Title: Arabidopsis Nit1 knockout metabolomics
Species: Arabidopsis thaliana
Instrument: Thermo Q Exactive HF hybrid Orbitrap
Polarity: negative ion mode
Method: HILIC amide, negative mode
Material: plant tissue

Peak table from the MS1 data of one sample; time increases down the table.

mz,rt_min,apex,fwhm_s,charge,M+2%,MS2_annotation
61.987,2.67,1.6e9,3,-,-,
63.991,2.68,1.3e7,2,-,-,
61.987,2.71,1.7e9,2,-,-,
63.991,2.71,1.6e7,3,-,-,
61.987,2.74,1.9e9,5,-,-,
241.899,2.75,2.5e7,92,-,-,
146.965,2.75,1.2e7,10,-,-,
162.939,2.78,4.5e6,37,-,-,
61.987,2.79,1.9e9,1,-,-,
61.987,2.81,1.8e9,3,-,-,
63.991,2.81,1.6e7,8,-,-,
61.987,2.85,1.7e9,2,-,-,
61.987,2.87,1.8e9,4,-,-,
448.110,2.89,9.6e7,8,1,4,
61.996,2.89,2.2e7,4,-,-,
412.082,2.91,6.1e6,4,1,-,
61.987,2.93,1.8e9,2,-,-,
61.987,2.96,1.9e9,3,-,-,
63.991,2.97,1.6e7,7,-,-,
61.987,2.99,1.9e9,4,-,-,
448.183,3.02,1.7e7,2,1,-,
403.086,3.02,4.6e6,2,-,-,
61.987,3.03,1.9e9,2,-,-,
61.987,3.05,1.9e9,2,-,-,
228.084,3.09,3.6e7,4,1,1,
61.987,3.10,2.0e9,4,-,-,
63.991,3.10,1.7e7,3,-,-,
61.987,3.11,1.9e9,2,-,-,
61.987,3.13,2.0e9,1,-,-,
61.978,3.16,2.0e7,1,-,-,
61.987,3.19,2.0e9,4,-,-,
203.019,3.20,9.5e6,3,1,-,C7H7O7-
61.987,3.21,2.1e9,3,-,-,
63.991,3.22,1.8e7,8,-,-,
61.987,3.25,2.0e9,2,-,-,
195.905,3.26,8.6e6,18,-,-,
241.911,3.26,4.4e6,5,-,-,
61.987,3.27,2.1e9,6,-,-,
61.996,3.30,2.5e7,3,-,-,
61.978,3.30,2.5e7,3,-,-,
281.099,3.32,8.7e6,5,1,-,C9H17N2O8-
61.987,3.33,2.1e9,3,-,-,
63.991,3.35,1.9e7,4,-,-,
448.110,3.35,5.1e7,5,1,3,
61.987,3.36,2.1e9,1,-,-,
61.987,3.38,2.2e9,2,-,-,
61.978,3.43,2.3e7,7,-,-,
61.985,3.43,1.9e7,4,-,-,
448.183,3.45,1.1e7,6,1,-,
61.987,3.47,2.2e9,5,-,-,
63.991,3.48,1.8e7,7,-,-,
61.987,3.50,2.1e9,4,-,-,
146.965,3.50,8.9e6,9,-,-,
63.991,3.53,2.0e7,6,-,-,
61.987,3.55,2.2e9,4,-,-,
146.965,3.57,9.9e6,5,-,-,
61.996,3.58,2.6e7,5,-,-,
161.913,3.58,7.4e6,9,-,-,
63.991,3.60,1.8e7,3,-,-,
61.996,3.62,2.5e7,4,-,-,
61.987,3.65,2.3e9,2,1,-,
162.939,3.65,8.3e6,15,-,-,
61.987,3.66,2.1e9,2,1,1,
62.984,3.67,1.1e7,74,-,-,
305.070,3.68,1.9e7,2,1,-,
72.992,3.69,8.1e7,1,1,-,
307.086,3.69,3.7e7,2,1,-,
100.003,3.69,3.1e7,2,1,-,
133.991,3.69,2.4e7,2,-,-,
243.899,3.69,1.0e7,81,-,-,
87.008,3.69,6.9e6,5,-,-,
211.036,3.69,6.3e6,1,-,-,C8H7N2O5-
315.072,3.69,5.7e6,2,-,-,
245.895,3.69,4.0e6,83,-,-,
61.987,3.69,4.9e8,1,-,-,
72.992,3.69,3.9e7,3,1,1,
61.987,3.71,1.9e8,2,-,-,
128.034,3.71,1.9e7,6,1,-,
61.987,3.76,7.2e7,3,-,-,
72.992,3.77,1.1e7,4,-,-,
89.023,3.78,8.6e6,6,1,-,
61.987,3.80,5.5e7,2,-,-,
128.034,3.81,1.5e7,10,-,-,
89.023,3.81,9.3e6,2,1,1,
61.987,3.82,6.1e7,5,-,-,
117.018,3.85,4.8e6,2,-,-,C4H5O4-
61.987,3.87,4.5e7,2,-,-,
89.023,3.88,7.9e6,6,-,-,
73.028,3.93,7.5e6,2,-,-,
61.987,3.94,4.7e7,3,-,-,
117.018,3.95,2.0e8,3,1,1,C4H5O4-
99.008,3.95,5.9e6,4,1,-,C4H3O3-
99.008,3.97,5.9e6,3,1,-,C4H3O3-
61.987,3.98,4.1e7,9,-,-,
128.034,3.98,1.2e7,2,-,-,C5H6NO3-
72.992,4.00,8.6e6,3,-,-,
89.023,4.00,5.4e6,1,-,-,
253.093,4.00,4.8e6,8,1,2,
128.034,4.01,1.3e7,2,-,-,C5H6NO3-
89.023,4.06,5.6e6,11,-,-,
72.992,4.07,6.2e6,4,-,-,
61.987,4.10,2.8e7,2,-,-,
128.034,4.12,1.1e7,28,-,-,C5H6NO3-
61.987,4.13,3.0e7,2,-,-,
72.992,4.13,5.2e6,4,-,-,
61.987,4.14,2.3e7,2,-,-,
61.987,4.18,3.2e7,5,-,-,
287.041,4.18,4.2e6,13,1,-,C11H11O9-
112.987,4.20,1.3e7,2,-,-,
100.003,4.20,6.5e6,14,-,-,
292.031,4.20,5.1e6,12,1,4,C9H10NO10-
175.024,4.24,1.1e7,9,1,-,
100.003,4.24,5.0e6,5,-,-,
208.985,4.24,4.0e6,6,-,-,
226.996,4.25,1.6e8,7,1,32,
254.015,4.25,9.4e7,10,1,-,
99.008,4.25,5.1e7,8,-,-,
61.987,4.25,4.1e7,7,-,-,
112.987,4.25,2.3e7,5,1,-,
191.019,4.25,1.8e7,9,1,-,C6H7O7-
236.005,4.25,1.2e7,10,1,-,
71.013,4.25,1.1e7,5,-,-,
85.028,4.25,1.1e7,6,-,-,
237.025,4.25,8.3e6,11,-,-,
173.008,4.27,2.1e8,7,1,1,
142.998,4.27,1.0e8,8,1,1,C5H3O5-
347.026,4.27,8.0e7,7,1,3,C12H11O12-
129.018,4.27,5.2e7,9,1,-,C5H5O4-
111.008,4.27,2.8e7,10,-,-,
219.014,4.27,1.8e7,11,-,-,C7H7O8-
365.036,4.29,3.2e7,7,1,3,C12H13O13-
145.013,4.29,9.4e6,9,1,-,
383.047,4.29,8.3e6,7,1,5,
85.028,4.30,1.1e7,5,-,-,
83.013,4.30,5.1e6,11,1,-,
100.003,4.30,4.5e6,5,-,-,
71.013,4.31,1.1e7,7,1,-,
103.002,4.31,8.1e6,5,-,-,
117.018,4.31,4.5e6,10,-,-,C4H5O4-
80.915,4.32,1.2e7,2,-,-,
78.918,4.32,1.2e7,4,-,-,
270.946,4.33,1.3e8,5,1,97,
207.029,4.39,2.8e7,5,1,1,C10H7O5-
61.987,4.39,2.7e7,3,-,-,
112.987,4.39,9.0e6,6,-,-,
71.013,4.40,4.4e6,4,-,-,
129.018,4.42,1.4e7,8,-,-,C5H5O4-
295.031,4.42,4.1e6,37,-,-,
61.987,4.45,1.9e7,2,-,-,
61.987,4.46,2.4e7,5,-,-,
103.003,4.48,9.6e6,3,1,-,
112.987,4.49,4.5e6,4,-,-,
103.002,4.50,1.1e7,21,1,1,
99.008,4.56,7.5e6,2,-,-,
129.018,4.67,3.4e7,3,1,1,C5H5O4-
99.008,4.67,3.3e7,9,1,-,
173.008,4.67,1.2e8,5,1,1,
476.109,4.67,7.3e7,4,1,14,(Methylsulfanyl)octyl glucosinolate; C16H31NO9S3 [M-H]-
142.998,4.67,6.0e7,6,1,1,C5H3O5-
347.026,4.67,4.4e7,4,1,3,C12H11O12-
111.008,4.67,1.8e7,9,1,1,
365.036,4.67,1.6e7,4,1,3,C12H13O13-
112.987,4.67,1.5e7,4,1,1,
85.028,4.67,7.3e6,8,-,-,
145.013,4.67,6.0e6,6,1,-,
175.024,4.67,5.5e6,10,1,-,
99.008,4.68,2.7e7,2,1,1,
103.003,4.68,8.0e6,2,-,-,
71.013,4.68,6.5e6,4,1,-,
129.018,4.69,3.2e7,3,1,1,C5H5O4-
191.019,4.69,1.2e7,9,-,-,C6H7O7-
219.014,4.69,1.1e7,8,1,2,C7H7O8-
237.025,4.69,5.3e6,7,-,-,
228.000,4.69,5.1e6,13,1,32,
71.013,4.69,7.4e6,10,1,-,
61.987,4.72,2.3e7,4,-,-,
237.040,4.75,4.0e6,4,1,-,C11H9O6-
226.996,4.77,7.5e7,12,-,-,
228.993,4.77,2.4e7,12,-,-,
74.990,4.77,2.2e7,3,1,5,
195.033,4.77,1.3e7,4,1,5,
61.987,4.81,2.7e7,4,-,-,
61.987,4.85,2.1e7,7,-,-,
112.987,4.88,4.2e6,2,-,-,
577.157,4.90,7.1e6,5,1,7,
237.040,4.92,1.8e7,5,1,1,C11H9O6-
121.028,4.92,9.7e6,5,1,-,
117.018,4.92,4.1e6,2,-,-,C4H5O4-
462.094,4.95,1.7e7,4,1,12,7-methylthioheptyl glucosinolate; C15H29NO9S3 [M-H]-
89.023,4.95,3.9e6,4,-,-,
61.987,4.96,1.7e7,3,-,-,
117.018,4.96,5.6e6,2,1,1,C4H5O4-
161.968,4.96,4.9e6,2,-,-,
189.003,4.98,8.8e6,5,-,-,C6H5O7-
61.987,4.99,1.6e7,4,-,-,
161.968,4.99,7.1e6,2,1,10,
353.996,4.99,7.0e6,5,1,9,
61.987,5.01,1.3e7,2,-,-,
476.109,5.02,4.9e7,3,1,12,(Methylsulfanyl)octyl glucosinolate; C16H31NO9S3 [M-H]-
61.987,5.05,1.7e7,1,-,-,
181.014,5.05,8.2e6,4,1,1,
61.987,5.08,1.8e7,4,-,-,
99.008,5.08,8.0e6,13,-,-,
103.002,5.09,5.6e6,3,-,-,
295.031,5.09,1.4e7,4,1,3,
577.157,5.11,6.8e6,3,1,7,
103.002,5.12,4.3e6,4,-,-,
477.065,5.13,3.9e7,4,1,8,
279.036,5.13,6.7e6,6,1,2,
87.007,5.15,8.2e6,7,-,-,
462.094,5.16,1.7e7,2,1,11,7-methylthioheptyl glucosinolate; C15H29NO9S3 [M-H]-
61.987,5.16,1.6e7,5,-,-,
61.987,5.22,1.5e7,2,-,-,
477.064,5.27,6.9e7,3,1,8,
61.987,5.27,1.6e7,2,-,-,
61.987,5.30,1.5e7,4,-,-,
402.090,5.30,1.2e7,2,1,7,
61.987,5.31,1.2e7,3,-,-,
448.078,5.33,6.1e6,2,1,12,
129.018,5.33,4.0e6,8,-,-,C5H5O4-
61.987,5.36,1.7e7,2,-,-,
61.987,5.42,1.3e7,3,-,-,
61.987,5.43,1.5e7,7,-,-,
133.013,5.46,8.4e6,3,-,-,C4H5O5-
480.064,5.46,4.7e6,2,1,7,Glucomalcomiin; C17H23NO11S2 [M-H]-
422.059,5.50,1.8e7,3,1,7,C15H20NO9S2-
61.987,5.50,1.1e7,4,-,-,
434.062,5.52,4.9e7,3,1,12,C13H24NO9S3-
309.119,5.52,4.1e6,5,1,3,
388.074,5.52,8.4e6,3,1,9,
157.036,5.54,5.1e6,4,1,-,C4H5N4O3-
339.072,5.55,2.1e8,10,1,3,C15H15O9-
223.061,5.55,4.0e7,9,1,1,C11H11O5-
133.013,5.55,1.9e7,8,1,-,C4H5O5-
207.029,5.55,1.0e7,11,1,-,C10H7O5-
61.987,5.58,1.0e7,2,-,-,
309.119,5.62,7.5e6,4,1,2,
61.987,5.63,1.3e7,3,-,-,
61.987,5.66,1.3e7,1,-,-,
61.987,5.69,1.3e7,2,-,-,
61.987,5.70,1.4e7,3,-,-,
96.959,5.73,4.7e6,2,-,-,
420.046,5.75,2.0e8,4,1,12,
500.004,5.76,5.9e6,4,1,19,
96.959,5.76,4.4e6,4,-,-,
61.987,5.80,1.3e7,2,-,-,
61.987,5.81,1.6e7,2,-,-,
61.987,5.84,1.1e7,2,-,-,
223.025,5.86,6.0e6,9,1,1,
226.996,5.86,1.3e7,8,1,31,
151.060,5.87,6.7e6,5,1,1,
254.015,5.88,2.3e7,22,-,-,
61.987,5.88,1.6e7,6,-,-,
61.987,5.91,1.5e7,2,-,-,
593.152,5.91,6.3e6,3,1,8,
61.987,5.92,1.3e7,1,-,-,
61.987,5.94,8.9e6,9,-,-,
477.064,5.99,5.0e7,3,1,9,
437.040,5.99,1.3e7,4,1,-,C15H17O13S-
419.029,5.99,7.2e6,3,1,-,
339.072,6.00,5.2e8,5,1,3,Sinapoyl malate; C15H16O9 [M-H]-
223.061,6.00,2.6e8,5,1,1,
679.153,6.00,5.8e7,4,1,8,C30H31O18-
96.959,6.00,4.3e7,3,-,-,
299.985,6.00,1.8e7,3,1,9,
531.100,6.00,1.1e7,11,-,-,
149.023,6.00,6.2e6,5,1,-,
84.768,6.00,5.7e6,5,-,-,
447.054,6.01,2.1e8,3,1,8,
194.927,6.01,8.0e6,4,-,-,
406.031,6.04,5.2e6,2,1,12,3-Methylthio-n-propyl glucosinolate; C11H21NO9S3 [M-H]-
61.987,6.11,1.0e7,3,-,-,
61.987,6.19,1.3e7,2,-,-,
61.987,6.24,1.3e7,3,-,-,
61.987,6.28,1.2e7,2,-,-,
254.015,6.34,2.0e7,29,1,2,
61.987,6.38,1.3e7,8,-,-,
228.037,6.42,4.2e6,7,1,1,C6H6N5O5-
61.987,6.46,1.2e7,5,-,-,
339.108,6.46,7.7e6,5,1,3,
61.987,6.51,1.2e7,2,-,-,
61.987,6.54,1.1e7,4,-,-,
492.104,6.58,5.0e7,3,1,13,(Methylsulfinyl)octyl glucosinolate; C16H31NO10S3 [M-H]-
223.025,6.60,5.2e6,3,1,-,
263.023,6.61,4.2e6,2,1,-,
339.108,6.61,2.4e7,3,1,3,
134.894,6.61,4.1e6,7,-,-,
505.136,6.64,2.0e7,4,1,-,
187.037,6.64,6.4e6,2,1,36,
142.998,6.64,6.2e6,4,-,-,C5H3O5-
208.985,6.64,5.3e6,4,-,-,
226.996,6.65,1.3e8,4,1,34,
339.072,6.65,5.9e7,4,1,2,Sinapoyl malate; C15H16O9 [M-H]-
223.061,6.65,3.1e7,4,1,-,
218.030,6.65,2.3e7,5,1,1,
160.841,6.65,1.4e7,5,-,-,
162.838,6.65,1.4e7,5,-,-,
197.807,6.65,1.1e7,5,-,-,
100.003,6.65,9.2e6,5,1,-,
99.008,6.65,8.8e6,4,1,3,C4H3O3-
173.008,6.65,8.7e6,4,-,-,
61.987,6.65,8.3e6,6,-,-,
195.810,6.65,8.2e6,9,-,-,
191.019,6.65,6.6e6,5,1,2,C6H7O7-
199.804,6.65,5.4e6,5,-,-,
72.992,6.65,5.3e6,4,-,-,
129.018,6.65,5.3e6,4,1,-,C5H5O4-
111.008,6.65,4.4e6,4,1,-,
92.927,6.65,4.3e6,3,-,-,
343.067,6.65,4.3e6,2,1,-,
164.835,6.65,4.0e6,5,-,-,
285.062,6.69,5.1e7,3,1,2,
571.131,6.69,8.9e6,2,1,7,
348.057,6.69,4.5e6,3,1,3,
141.066,6.72,4.6e6,2,1,-,C6H9N2O2-
169.040,6.73,1.6e7,2,1,-,
164.071,6.77,4.3e6,3,1,-,C9H11NO2 [M-H]-
128.958,6.88,1.7e8,8,1,8,
296.882,6.88,2.5e7,6,1,22,
380.844,6.88,1.4e7,6,1,28,
212.921,6.88,9.5e6,6,1,15,
464.805,6.88,6.4e6,6,1,35,
548.767,6.88,4.1e6,6,1,42,
128.958,7.02,6.0e6,3,-,-,
128.958,7.06,4.9e6,8,-,-,
61.987,7.12,4.5e6,4,-,-,
61.987,7.14,4.4e6,3,-,-,
61.987,7.17,6.2e6,3,-,-,
61.987,7.20,9.9e6,4,-,-,
61.987,7.22,6.8e6,2,-,-,
61.987,7.26,8.8e6,4,-,-,
61.987,7.30,1.3e7,3,-,-,
61.987,7.37,2.1e7,4,-,-,
242.052,7.40,1.3e7,10,1,2,
179.055,7.40,8.5e6,11,1,1,
89.023,7.40,4.2e6,12,1,1,
215.032,7.41,1.0e7,11,1,31,
61.987,7.43,1.5e7,2,-,-,
61.987,7.47,2.2e7,4,-,-,
146.965,7.47,6.3e6,13,-,-,
61.987,7.51,1.7e7,5,-,-,
254.015,7.53,1.0e7,3,1,2,
450.057,7.53,7.0e6,2,1,11,
142.998,7.58,5.8e6,4,-,-,
179.055,7.59,1.6e7,4,1,1,
89.023,7.59,6.9e6,3,1,-,
225.061,7.59,6.5e6,3,1,2,
504.029,7.59,4.2e6,3,1,13,
119.034,7.59,4.0e6,3,1,-,C4H7O4-
112.984,7.60,3.4e7,4,1,1,
436.041,7.61,3.4e7,6,1,12,Glucoraphanin; C12H23NO10S3 [M-H]-
163.060,7.61,9.6e6,4,1,-,C6H11O5-
323.135,7.61,5.0e6,5,1,-,C13H23O9-
128.034,7.62,8.8e6,8,1,-,
149.045,7.62,7.6e6,6,1,-,
175.024,7.63,3.4e8,4,1,1,
122.024,7.63,8.4e6,2,1,-,
172.097,7.64,6.0e6,3,1,-,
231.014,7.64,5.4e6,3,1,-,C8H7O8-
115.003,7.65,7.3e7,3,-,-,
173.008,7.65,1.9e7,3,1,5,
145.013,7.65,1.1e7,3,1,-,
238.036,7.65,1.0e7,3,-,-,C10H8NO6-
129.018,7.65,9.6e6,3,1,-,C5H5O4-
71.013,7.65,6.8e6,3,1,-,
351.057,7.65,4.8e6,3,1,-,C12H15O12-
101.023,7.65,4.6e6,3,1,-,C4H5O3-
133.013,7.66,2.1e8,3,1,1,C4H5O5-
309.047,7.66,1.2e7,3,1,3,
61.987,7.67,6.3e6,4,-,-,
130.991,7.70,2.7e7,2,-,-,
272.063,7.70,1.8e7,2,1,2,
254.015,7.70,4.2e6,2,1,-,
245.043,7.70,4.1e6,2,1,34,
134.016,7.74,5.1e6,2,-,-,
202.035,7.76,5.4e6,4,1,1,C7H8NO6-
61.987,7.86,4.1e6,2,-,-,
134.017,7.94,4.8e6,3,-,-,
133.013,7.97,3.2e8,4,1,1,C4H5O5-
209.066,7.97,5.1e7,3,1,1,C7H13O7-
115.003,7.97,2.2e7,4,1,1,
134.016,7.97,1.4e7,2,1,1,
135.029,7.97,1.3e7,3,1,1,
61.987,7.97,7.0e6,3,-,-,
149.045,7.97,4.9e6,3,1,-,
147.029,7.97,4.4e6,4,1,-,
88.039,7.98,5.2e6,3,1,-,
61.987,8.08,4.6e6,6,-,-,
135.029,8.11,6.8e6,7,-,-,
118.050,8.12,4.7e7,1,1,1,
209.066,8.13,3.3e7,4,1,-,C7H13O7-
61.987,8.13,7.4e6,5,-,-,
133.013,8.14,2.1e8,3,1,-,C4H5O5-
165.040,8.15,1.4e7,5,1,1,C5H9O6-
147.029,8.15,4.6e6,4,1,-,
61.987,8.19,5.2e6,5,-,-,
134.017,8.25,4.1e6,3,-,-,
387.115,8.31,1.9e8,2,1,4,
404.105,8.31,7.3e7,3,1,3,
341.109,8.31,6.4e7,2,1,3,
